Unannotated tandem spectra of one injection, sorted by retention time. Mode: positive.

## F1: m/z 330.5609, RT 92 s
300.038 15
282.028 52
264.019 38
254.037 15
246.006 27
238.038 16
220.028 30
218.013 22
208.059 21
206.014 12
202.015 29
199.999 23
162.055 100
116.047 12

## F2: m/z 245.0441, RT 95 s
238.036 33
236.026 26
220.029 19
218.012 12
207.022 14
202.018 22
199.998 31
181.924 13
173.986 21
164.070 22
162.055 100
145.052 17
144.042 29
130.064 12

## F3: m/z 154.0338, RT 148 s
147.063 6
146.059 63
145.055 12
140.047 5
134.942 5
130.063 10
129.050 10
128.049 100
119.048 5
118.064 8
117.056 6
105.039 4
104.049 4
77.038 4

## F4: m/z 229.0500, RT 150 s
221.029 14
220.026 61
208.998 15
202.018 93
184.007 33
183.094 21
170.058 16
168.086 12
148.075 17
147.063 15
146.060 100
145.099 14
128.048 44
120.080 14

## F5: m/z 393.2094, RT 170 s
393.210 100
350.082 7
282.080 8
231.070 8
219.113 9
197.076 8
194.070 8
162.056 7
152.042 8
147.042 9
98.099 7
98.062 9
86.096 8
84.080 14

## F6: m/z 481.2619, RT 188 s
481.261 100
433.166 10
307.129 7
295.131 8
287.041 8
231.106 7
223.054 9
207.115 8
177.055 25
171.110 9
165.065 8
159.074 11
120.079 8
110.075 8

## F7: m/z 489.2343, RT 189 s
489.234 100
409.175 43
377.181 32
366.169 44
297.110 49
295.103 35
287.042 29
269.029 33
255.097 68
251.020 35
217.086 33
177.055 70
113.071 40
100.050 61

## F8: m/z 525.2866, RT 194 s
525.289 100
464.082 3
358.199 3
291.134 3
219.094 3
213.119 4
201.124 3
185.128 3
177.098 3
165.049 3
158.084 3
147.058 3
120.083 4
110.070 4

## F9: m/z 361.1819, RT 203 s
361.184 63
300.079 6
299.053 8
290.162 13
289.162 100
172.038 7
162.057 6
156.072 6
155.025 6
137.060 17
136.076 7
130.063 9
121.102 6
120.079 10

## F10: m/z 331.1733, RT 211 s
331.173 56
269.073 4
263.127 3
262.105 5
261.152 5
260.155 12
259.151 100
242.060 4
237.098 4
219.079 5
178.070 5
136.080 5
130.062 5
107.052 4

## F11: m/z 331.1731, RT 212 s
331.173 69
273.172 5
260.157 9
259.152 100
246.065 4
231.060 4
227.060 6
170.057 6
160.117 4
144.080 6
135.048 4
110.073 6
109.064 5
91.056 6

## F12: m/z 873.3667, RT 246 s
465.194 5
464.187 31
463.242 5
463.185 100
441.203 4
437.302 4
435.183 6
434.177 25
433.173 95
265.157 8
228.087 3
177.056 9
168.078 3
155.067 3

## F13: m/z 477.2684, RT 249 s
477.267 100
451.171 6
433.161 6
407.254 6
406.248 23
405.245 99
369.196 12
351.184 14
335.180 6
247.087 17
229.076 11
211.064 13
120.081 5
119.087 5

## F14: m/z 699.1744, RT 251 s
405.084 3
390.077 2
389.082 2
388.079 15
387.076 68
371.070 4
370.068 17
369.064 100
353.098 2
281.170 3
279.158 2
277.181 2
241.037 2
177.055 2

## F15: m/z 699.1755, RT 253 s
492.252 17
463.178 16
451.154 17
387.074 49
384.155 17
379.176 15
370.067 19
369.063 100
344.211 16
205.048 19
177.055 16
159.091 16
147.042 16
132.105 15

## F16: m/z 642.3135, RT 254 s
642.314 100
597.704 2
595.266 3
574.250 2
518.239 2
516.287 3
494.275 3
398.207 3
354.097 3
248.097 2
199.074 3
177.052 5
164.138 2
132.105 2

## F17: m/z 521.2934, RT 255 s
521.294 100
519.369 5
519.339 8
456.302 4
450.275 23
449.273 68
314.093 4
265.150 6
243.089 4
229.099 4
201.132 6
155.108 4
119.048 5
116.068 4

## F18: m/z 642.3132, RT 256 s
642.314 100
582.176 12
547.380 31
449.730 12
427.190 15
355.130 16
326.110 12
283.087 14
277.092 14
177.053 28
156.074 14
151.036 13
132.062 12
120.082 14

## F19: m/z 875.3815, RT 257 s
875.381 100
873.359 12
645.282 7
611.203 6
572.037 6
552.226 7
418.142 6
417.157 7
372.164 7
337.224 6
318.242 6
209.082 8
177.052 14
137.063 6

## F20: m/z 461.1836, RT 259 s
461.181 70
459.329 30
459.285 100
393.163 36
384.155 50
324.126 33
323.102 41
263.117 32
253.085 33
161.056 30
137.063 39
131.049 34
122.104 38
120.083 35

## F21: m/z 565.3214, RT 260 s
565.319 100
563.351 19
494.298 17
493.300 59
470.291 13
327.127 11
323.127 10
312.202 11
311.177 11
259.110 14
207.065 14
177.055 14
145.028 12
137.059 17

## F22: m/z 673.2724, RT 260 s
673.269 100
671.307 26
670.336 13
626.594 12
423.134 12
371.149 12
351.169 14
333.173 12
317.206 12
291.107 12
263.138 15
251.121 22
204.121 13
144.101 15

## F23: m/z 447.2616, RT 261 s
447.258 70
377.240 4
376.239 21
375.235 100
325.131 4
287.161 7
257.193 3
253.192 4
213.160 3
177.057 6
137.046 7
130.085 3
119.085 3
110.069 4

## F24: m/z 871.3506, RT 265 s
871.353 100
869.339 3
747.298 1
676.413 1
615.216 1
588.964 1
550.110 1
512.955 1
444.661 1
401.127 1
214.132 1
177.092 1
177.059 2
153.098 1

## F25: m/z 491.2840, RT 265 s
491.284 94
489.322 4
471.281 3
421.269 6
420.265 24
419.263 100
370.202 4
369.195 4
351.184 8
330.209 4
225.167 3
177.055 7
145.102 3
116.071 4

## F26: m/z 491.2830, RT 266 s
491.283 85
421.267 8
420.263 19
419.262 100
369.194 5
361.214 4
351.185 7
283.170 4
247.089 4
185.091 4
149.097 4
147.115 3
136.079 4
116.070 5

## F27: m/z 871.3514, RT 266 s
871.352 100
869.328 4
868.888 4
774.309 3
529.282 3
385.208 3
349.104 3
315.127 4
295.226 4
293.151 5
177.054 5
166.056 3
147.042 3
127.086 3

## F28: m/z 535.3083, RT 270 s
535.310 100
533.378 10
533.340 11
516.205 4
479.345 8
465.295 5
465.254 4
464.290 26
463.288 62
429.225 4
323.100 4
255.108 5
177.053 5
150.090 5

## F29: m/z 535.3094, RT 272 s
535.311 100
533.371 9
533.344 10
533.201 4
480.357 5
479.349 15
477.305 4
464.294 13
463.287 49
447.251 4
256.067 5
177.056 5
150.092 4
142.938 7

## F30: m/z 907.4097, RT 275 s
907.409 100
905.397 20
676.764 8
642.252 8
641.249 13
531.314 7
457.143 8
452.159 11
411.256 7
309.139 8
219.066 8
196.078 9
177.056 13
145.028 7

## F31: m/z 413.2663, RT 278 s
413.266 100
411.233 23
397.305 28
351.213 20
257.108 19
218.096 17
209.130 23
189.092 18
187.024 21
184.108 19
175.148 18
166.087 32
147.083 19
137.057 25

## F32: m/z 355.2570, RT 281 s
353.229 77
313.212 59
239.179 53
200.197 53
199.144 67
171.118 50
159.118 74
147.116 77
145.103 97
133.102 75
131.086 100
129.072 51
119.087 54
107.085 55

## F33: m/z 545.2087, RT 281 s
545.214 43
543.297 44
527.194 55
509.181 33
491.173 38
447.246 57
429.300 100
429.232 76
411.220 82
371.213 41
355.268 36
263.140 41
257.150 40
144.066 38

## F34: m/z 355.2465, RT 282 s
355.246 100
291.193 5
261.183 5
261.115 6
247.167 5
185.131 5
159.117 8
147.117 10
145.102 6
135.121 6
133.105 5
120.082 8
119.085 9
107.085 12

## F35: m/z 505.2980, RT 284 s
505.298 100
503.319 6
435.283 5
434.280 25
433.278 84
378.116 4
355.261 4
351.180 3
287.112 4
163.074 3
159.118 3
145.028 5
121.099 3
120.080 3

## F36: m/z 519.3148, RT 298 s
519.314 100
517.344 3
516.338 2
449.295 3
448.297 21
447.294 81
328.203 2
310.180 2
284.179 2
215.121 2
197.110 3
188.071 2
171.092 2
158.085 2

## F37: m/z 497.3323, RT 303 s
453.274 33
381.309 23
355.262 25
297.084 21
281.097 21
253.193 22
203.043 23
199.105 25
189.126 35
177.050 21
159.116 37
133.104 25
132.074 29
131.069 100

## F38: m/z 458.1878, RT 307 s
445.210 5
427.216 4
354.204 10
353.201 31
351.181 6
337.201 6
336.194 15
335.188 100
334.155 5
318.181 4
317.179 46
149.097 4
135.117 5
121.104 5

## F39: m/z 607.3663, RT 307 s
607.367 100
585.231 3
549.367 4
536.348 11
535.345 27
487.270 6
469.256 4
413.271 4
289.156 9
272.141 3
271.140 5
229.138 5
168.101 8
166.089 5

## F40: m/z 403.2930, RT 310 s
403.294 91
387.247 21
365.316 46
341.244 38
341.206 56
336.291 23
324.199 24
323.195 100
201.162 25
186.142 24
145.098 22
121.104 38
107.053 21
79.056 20

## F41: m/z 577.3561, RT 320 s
577.356 100
575.250 1
507.341 2
506.400 1
506.337 11
505.336 45
455.312 1
447.291 1
313.200 1
289.189 2
176.108 1
142.938 1
120.082 1

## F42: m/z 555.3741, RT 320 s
523.355 17
473.325 15
457.324 15
456.317 37
455.312 100
369.194 16
357.274 38
278.092 18
277.091 22
169.103 15
161.134 22
135.116 14
131.070 72
117.091 16

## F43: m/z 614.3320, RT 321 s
612.347 6
491.303 7
473.276 6
373.258 6
355.269 13
337.252 7
270.088 7
224.057 7
207.047 6
206.079 7
206.044 28
163.060 20
162.055 100
119.053 7

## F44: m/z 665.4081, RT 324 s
665.408 100
595.400 5
594.393 11
593.388 16
571.250 5
569.302 4
569.246 12
551.210 4
447.239 5
344.975 4
312.119 4
277.214 4
175.046 4
95.084 8

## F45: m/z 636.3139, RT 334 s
636.314 43
564.386 4
563.379 11
462.316 4
414.274 10
413.316 4
413.265 11
333.117 4
317.147 4
248.046 5
247.041 18
246.037 100
147.116 6
121.098 4

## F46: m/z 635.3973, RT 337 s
635.397 100
564.381 7
563.377 27
414.268 3
413.265 12
353.199 3
337.234 6
325.240 2
247.040 12
246.037 99
243.024 2
238.004 2
209.150 2
162.056 3

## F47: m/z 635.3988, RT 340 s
635.399 100
632.429 1
566.396 1
565.386 2
564.382 7
563.377 26
505.340 1
443.266 1
413.268 1
389.258 1
385.220 1
371.211 1
353.197 1
246.036 7

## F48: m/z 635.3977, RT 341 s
635.398 100
633.393 1
566.390 1
565.380 2
564.381 8
563.459 1
563.377 30
505.331 1
371.223 1
358.279 1
319.172 1
246.080 1
246.039 5
132.105 1

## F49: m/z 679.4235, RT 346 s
679.423 100
677.419 5
677.369 6
676.398 5
621.431 5
596.377 5
545.981 5
505.276 6
367.247 5
367.202 5
263.136 6
204.084 5
112.116 5
91.052 5

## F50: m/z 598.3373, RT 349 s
373.273 3
356.266 9
355.262 42
337.251 3
259.171 2
245.155 3
227.143 3
208.059 9
199.146 2
191.052 5
190.050 24
147.117 3
147.063 10
146.060 100

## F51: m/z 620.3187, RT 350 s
620.319 48
558.019 5
541.011 4
540.003 17
477.987 6
455.985 5
437.190 7
415.967 4
414.272 4
413.264 9
351.963 4
232.050 4
231.046 13
230.043 100

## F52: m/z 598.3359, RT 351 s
373.273 6
356.265 16
355.262 73
337.253 11
246.157 6
245.152 16
211.145 7
208.061 29
190.051 34
162.053 18
161.134 10
147.062 11
146.061 100
128.050 11

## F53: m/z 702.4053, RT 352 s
587.342 5
474.259 14
446.265 6
361.173 4
335.188 4
334.184 19
333.180 100
315.169 6
297.155 3
287.175 11
229.155 4
215.138 3
116.070 4
86.096 4

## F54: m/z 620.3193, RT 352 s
620.317 50
558.022 5
540.004 9
477.991 3
455.982 3
415.967 2
414.271 5
413.266 15
393.968 5
351.959 2
331.953 3
232.049 2
231.046 14
230.043 100

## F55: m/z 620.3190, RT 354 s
620.317 48
558.013 8
540.005 11
477.990 8
475.991 3
415.972 3
414.266 3
413.266 18
393.975 5
351.960 3
291.941 4
231.048 12
230.043 100
177.159 3

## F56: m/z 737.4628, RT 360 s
737.466 100
682.475 6
666.444 7
665.440 12
593.245 6
498.821 7
464.692 6
389.849 7
382.124 7
344.351 6
333.183 7
311.087 7
266.205 6
154.118 8

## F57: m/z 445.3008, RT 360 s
445.302 100
323.222 13
306.281 10
249.103 10
235.105 12
201.166 12
191.107 15
188.144 23
177.164 11
173.137 14
163.151 13
157.097 10
115.982 10
103.053 12

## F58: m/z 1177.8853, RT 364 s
787.600 1
786.594 4
785.591 9
767.581 2
393.298 2
376.291 3
375.289 15
373.273 1
359.285 3
358.282 25
357.279 100
340.270 1
339.268 7
215.179 1

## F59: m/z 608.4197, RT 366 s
467.272 22
449.257 40
448.244 17
447.241 46
432.246 13
431.245 24
429.229 22
413.238 23
402.262 14
358.284 34
357.279 100
275.198 19
221.152 14
163.145 14

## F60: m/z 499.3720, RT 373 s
497.805 54
497.318 100
496.307 14
461.794 15
461.286 27
449.256 12
435.255 14
431.239 13
402.096 11
400.853 12
380.254 16
351.182 12
204.143 15
133.098 17

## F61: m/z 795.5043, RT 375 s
795.505 100
723.485 8
677.342 6
357.276 9
345.152 6
305.186 6
273.188 6
270.176 6
180.109 7
175.109 6
166.086 8
147.043 6
133.099 8
129.070 6

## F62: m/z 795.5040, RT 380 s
795.508 100
723.029 5
625.256 8
604.391 4
601.745 4
579.269 4
559.319 4
486.108 5
470.345 5
443.190 5
416.660 5
409.190 6
398.215 5
174.134 4

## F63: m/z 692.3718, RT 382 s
692.371 100
690.355 16
576.396 14
525.069 16
486.997 13
457.155 15
429.804 14
427.203 17
288.924 14
260.094 15
218.116 20
195.017 13
179.072 14
123.040 13

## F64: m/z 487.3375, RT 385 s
487.342 100
349.168 16
334.896 18
331.116 19
329.209 25
309.225 21
242.085 16
200.018 21
184.073 16
163.076 18
156.012 19
107.083 21
107.061 18
60.960 18

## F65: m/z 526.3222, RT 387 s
526.323 100
491.315 8
490.815 25
490.311 51
461.263 7
458.052 7
416.173 9
347.850 7
323.118 7
235.166 8
209.058 7
194.113 7
159.864 7
159.076 7

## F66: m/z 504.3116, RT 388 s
504.308 100
472.347 15
469.301 23
468.797 49
468.296 88
398.890 13
307.138 16
291.168 13
260.075 15
245.297 14
208.076 13
201.095 22
195.003 15
85.068 15

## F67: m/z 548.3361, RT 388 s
548.335 100
523.853 14
513.324 21
512.827 34
512.323 85
427.375 15
412.350 14
405.832 18
404.875 17
384.069 13
213.078 14
189.061 14
146.062 14
139.077 17

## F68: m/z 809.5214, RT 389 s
809.522 100
807.526 2
738.505 5
737.498 12
729.762 1
493.061 1
492.179 1
487.804 1
481.838 1
440.878 1
376.282 1
351.195 2
305.204 2
132.078 2

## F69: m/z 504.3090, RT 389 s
504.309 100
502.351 39
501.352 35
478.136 17
468.796 24
468.290 39
424.958 17
368.903 18
367.189 16
281.908 17
260.912 16
231.127 18
181.085 29
115.084 16

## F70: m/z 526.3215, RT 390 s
526.322 100
491.317 18
490.812 18
490.303 26
470.357 16
401.000 12
361.189 14
307.194 14
302.906 12
231.120 13
230.130 13
160.075 11
131.077 12
116.074 14

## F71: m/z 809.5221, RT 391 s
809.523 100
739.507 2
738.500 3
737.501 7
656.108 1
644.665 1
457.303 1
424.811 1
353.168 1
351.247 1
317.197 1
265.153 1
191.105 1
177.050 1

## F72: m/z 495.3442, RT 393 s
495.344 100
493.207 15
457.861 15
393.682 17
359.872 17
343.161 21
306.811 15
288.103 16
191.103 19
184.074 83
107.051 19
104.105 22
103.041 15
95.088 17

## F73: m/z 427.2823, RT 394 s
427.280 100
411.319 12
353.200 11
320.844 11
260.912 10
213.162 13
175.109 15
173.136 12
151.079 11
149.094 18
135.122 10
135.081 15
120.081 13
119.083 11

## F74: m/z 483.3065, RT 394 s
483.305 100
481.325 29
453.744 13
382.342 13
340.881 13
333.241 22
244.193 13
240.103 13
233.019 12
207.131 13
202.106 12
189.102 13
161.138 16
139.967 13

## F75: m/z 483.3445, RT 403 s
483.343 100
481.325 40
463.282 10
355.215 17
347.147 13
337.205 28
313.216 17
267.150 9
223.934 9
203.180 11
201.104 9
184.075 13
125.000 10
104.107 9

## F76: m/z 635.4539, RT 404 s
371.160 8
370.199 8
356.219 27
355.217 85
353.205 7
347.147 7
341.202 9
341.163 7
338.208 17
337.205 100
335.187 8
327.202 8
301.143 7
85.028 7

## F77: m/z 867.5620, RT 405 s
867.565 100
864.961 2
823.872 2
801.696 2
796.560 3
795.545 5
658.762 2
611.414 2
549.261 2
514.382 2
489.351 2
343.219 2
341.234 2
333.224 2

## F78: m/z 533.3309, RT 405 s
533.333 100
531.280 13
504.834 13
498.318 12
497.816 38
497.322 57
493.322 14
439.752 13
398.858 15
369.102 15
355.218 21
307.138 16
271.923 19
218.031 12

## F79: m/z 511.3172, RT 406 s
511.315 100
482.320 11
475.308 15
356.216 8
355.212 17
337.209 18
311.930 8
298.167 10
260.091 10
246.107 8
220.100 8
175.151 11
173.081 9
81.066 11

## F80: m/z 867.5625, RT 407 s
867.564 100
796.677 2
796.557 2
795.543 2
751.538 2
717.346 2
553.359 1
434.163 2
429.833 1
419.359 2
173.094 1
131.069 2
117.087 2
101.077 2

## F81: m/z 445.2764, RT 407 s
445.276 100
426.348 15
425.349 15
409.775 15
409.269 18
315.158 14
230.115 17
213.162 20
191.104 18
173.135 20
159.115 19
146.110 15
135.117 18
109.103 22

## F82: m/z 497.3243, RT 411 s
497.324 100
495.307 7
460.775 4
437.504 4
415.254 6
402.150 5
341.190 4
306.849 4
191.105 4
161.035 4
154.086 4
147.047 5
127.001 4
105.068 4

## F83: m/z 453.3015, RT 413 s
453.301 100
428.886 12
375.408 12
359.241 12
355.225 15
326.883 12
317.247 15
269.090 13
244.069 11
177.164 18
157.101 18
155.071 13
149.132 12
97.068 15

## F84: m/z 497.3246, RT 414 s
497.323 100
495.310 27
455.308 14
403.847 11
348.273 12
332.858 11
292.945 11
271.918 12
252.918 10
233.110 11
149.103 12
135.120 16
134.111 11
124.092 14

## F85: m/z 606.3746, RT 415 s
606.378 100
571.880 8
571.366 9
570.869 31
570.366 47
470.814 8
442.968 7
351.177 9
349.222 9
335.124 10
327.191 12
321.232 10
131.071 11
105.071 8

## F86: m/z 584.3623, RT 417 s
584.363 100
555.854 9
549.853 11
548.857 24
548.354 57
450.776 13
420.214 9
381.068 9
368.888 9
330.205 9
323.888 9
301.142 9
231.135 9
131.069 9

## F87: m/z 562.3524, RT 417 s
562.350 100
544.834 9
527.341 8
526.842 34
526.338 56
497.822 12
491.307 9
384.066 8
358.249 9
355.241 9
335.122 11
169.092 9
131.054 9
117.096 8

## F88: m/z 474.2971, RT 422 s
474.299 100
439.287 9
438.788 40
438.291 32
355.131 7
297.067 10
271.090 8
261.041 14
235.066 8
215.967 7
190.172 7
173.084 11
165.089 8
161.060 8

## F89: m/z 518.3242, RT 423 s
518.322 100
489.825 8
473.285 9
429.256 8
370.314 8
353.200 9
343.879 8
272.072 7
263.917 8
254.117 9
191.149 7
147.044 7
133.102 8
108.084 7

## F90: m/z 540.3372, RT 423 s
540.334 100
511.329 11
499.374 10
449.009 10
313.221 9
302.146 14
301.141 35
261.111 11
248.984 9
201.093 10
191.182 9
180.079 9
174.991 13
146.067 9

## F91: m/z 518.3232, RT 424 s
518.325 100
504.614 7
489.818 7
489.316 9
482.309 7
464.024 7
450.911 8
409.835 7
364.700 7
330.104 6
317.151 8
198.984 8
194.113 7
165.053 6

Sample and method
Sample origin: Mus musculus
MS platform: maXis
Study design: Fecal metabolomics of young male mice given human milk oligosaccharides or related oligosaccharides (2FL, 3SL, 6SL, GOS, pooled HMO) in drinking water. Feces were sampled before, during and after treatment to follow the metabolic effect over time.
Method: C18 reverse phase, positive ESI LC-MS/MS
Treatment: GOS in drinking water
Treatment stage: Treatment
Time: day of treatment: d2
Material: feces
Keywords: Metabolomics
